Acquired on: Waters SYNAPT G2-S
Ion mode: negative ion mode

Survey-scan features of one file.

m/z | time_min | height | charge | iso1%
452.278 | 10.15 | 1.5e6 | 1 | 19
552.202 | 10.15 | 2.1e5 | 1 | 29
255.233 | 10.15 | 4.2e4 | 1 | 16
905.560 | 10.15 | 2.2e4 | - | -
947.607 | 10.16 | 8.2e4 | 1 | 44
578.218 | 10.16 | 1.5e4 | 1 | 37
478.293 | 10.18 | 2.3e5 | 1 | 21
1035.659 | 10.18 | 2.5e4 | 1 | 51
800.544 | 10.18 | 2.4e4 | 1 | 43
281.248 | 10.18 | 1.8e4 | 1 | 17
973.623 | 10.18 | 1.4e4 | - | -
698.469 | 10.18 | 1.4e4 | - | -
540.329 | 10.20 | 9.4e5 | 1 | 23
480.309 | 10.20 | 6.7e5 | 1 | 21
790.535 | 10.20 | 4.0e4 | 1 | 45
928.588 | 10.20 | 2.0e4 | 1 | 50
612.259 | 10.20 | 1.9e4 | 1 | 35
764.518 | 10.20 | 1.3e4 | 1 | 33
952.588 | 10.20 | 1.1e4 | 1 | 52
524.298 | 10.22 | 1.3e5 | - | -
566.345 | 10.22 | 3.1e4 | 1 | 28
610.334 | 10.22 | 1.8e4 | 1 | 26
814.560 | 10.22 | 1.7e4 | 1 | 44
506.324 | 10.22 | 1.5e4 | 1 | 28
528.308 | 10.23 | 4.3e4 | 1 | 25
862.431 | 10.23 | 1.1e4 | - | -
297.243 | 10.28 | 2.2e4 | 1 | 17
319.231 | 10.31 | 6.0e5 | 1 | 14
379.315 | 10.31 | 1.6e5 | 1 | 20
578.218 | 10.33 | 1.6e5 | 1 | 30
295.228 | 10.33 | 1.6e4 | 1 | 16
957.591 | 10.33 | 9.0e3 | - | -
478.293 | 10.35 | 1.4e6 | 1 | 21
281.248 | 10.35 | 4.4e4 | 1 | 18
999.638 | 10.35 | 1.7e4 | 1 | 56
664.344 | 10.35 | 1.1e4 | 1 | 35
538.314 | 10.35 | 8.5e3 | - | -
528.308 | 10.36 | 1.7e4 | 1 | 25
436.282 | 10.38 | 4.2e5 | 1 | 19
566.345 | 10.38 | 2.0e5 | 1 | 24
506.324 | 10.38 | 1.3e5 | 1 | 23
536.207 | 10.38 | 6.0e4 | 1 | 33
840.575 | 10.38 | 1.1e4 | 1 | 45
638.275 | 10.38 | 8.7e3 | 1 | 39
524.333 | 10.43 | 7.8e3 | 1 | 20
524.298 | 10.48 | 1.5e6 | 1 | 24
437.267 | 10.48 | 1.6e5 | 1 | 20
624.223 | 10.48 | 5.2e4 | 1 | 33
546.280 | 10.48 | 1.6e4 | 1 | 26
526.350 | 10.48 | 8.3e3 | 1 | 23
504.308 | 10.55 | 1.0e4 | 1 | 24
608.319 | 10.57 | 1.3e4 | 1 | 27
462.298 | 10.58 | 8.3e4 | 1 | 22
562.223 | 10.58 | 1.4e4 | 1 | 34
465.303 | 10.60 | 2.0e5 | 1 | 33
464.312 | 10.60 | 1.4e4 | - | -
299.259 | 10.60 | 1.1e4 | 1 | 19
592.361 | 10.60 | 9.3e3 | 1 | 33
566.218 | 10.62 | 1.1e4 | - | -
554.345 | 10.66 | 3.6e4 | 1 | 26
704.376 | 10.66 | 8.3e3 | 1 | 39
494.324 | 10.68 | 2.3e4 | 1 | 26
802.557 | 10.73 | 7.0e4 | - | -
817.500 | 10.73 | 1.7e4 | - | -
612.350 | 10.75 | 9.3e3 | 1 | 31
803.560 | 10.78 | 2.9e4 | - | -
818.503 | 10.78 | 8.1e3 | - | -
489.259 | 10.80 | 3.5e4 | 1 | 27
828.571 | 10.80 | 1.6e4 | 1 | 42
642.361 | 10.83 | 1.3e4 | 1 | 33
826.557 | 10.85 | 2.3e4 | - | -
804.568 | 10.85 | 1.7e4 | 1 | 37
450.298 | 10.86 | 1.6e4 | 1 | 26
895.549 | 10.86 | 9.4e3 | - | -
480.309 | 10.88 | 6.7e5 | 1 | 21
580.233 | 10.88 | 6.2e4 | 1 | 32
283.264 | 10.88 | 4.4e4 | 1 | 16
612.350 | 10.95 | 1.3e5 | 1 | 26
568.360 | 10.97 | 3.0e4 | 1 | 28
508.339 | 10.97 | 1.6e4 | 1 | 25
827.560 | 10.97 | 1.0e4 | - | -
890.461 | 10.98 | 2.1e4 | 1 | 59
894.546 | 10.98 | 1.7e4 | - | -
301.217 | 11.01 | 4.4e5 | - | -
790.536 | 11.01 | 2.3e5 | 1 | 44
766.536 | 11.01 | 9.9e4 | - | -
740.521 | 11.01 | 6.7e4 | - | -
764.520 | 11.01 | 5.8e4 | 1 | 42
762.505 | 11.01 | 3.9e4 | 1 | 42
736.490 | 11.01 | 3.4e4 | 1 | 43
715.509 | 11.01 | 3.1e4 | 1 | 47
855.499 | 11.01 | 8.1e3 | 1 | 55
788.521 | 11.01 | 7.8e3 | - | -
489.276 | 11.05 | 1.2e4 | 1 | 31
714.506 | 11.06 | 8.0e4 | - | -
741.524 | 11.06 | 2.7e4 | - | -
473.282 | 11.08 | 3.3e6 | 1 | 27
457.250 | 11.08 | 1.7e4 | 1 | 40
821.525 | 11.08 | 9.4e3 | - | -
480.309 | 11.10 | 3.4e6 | 1 | 23
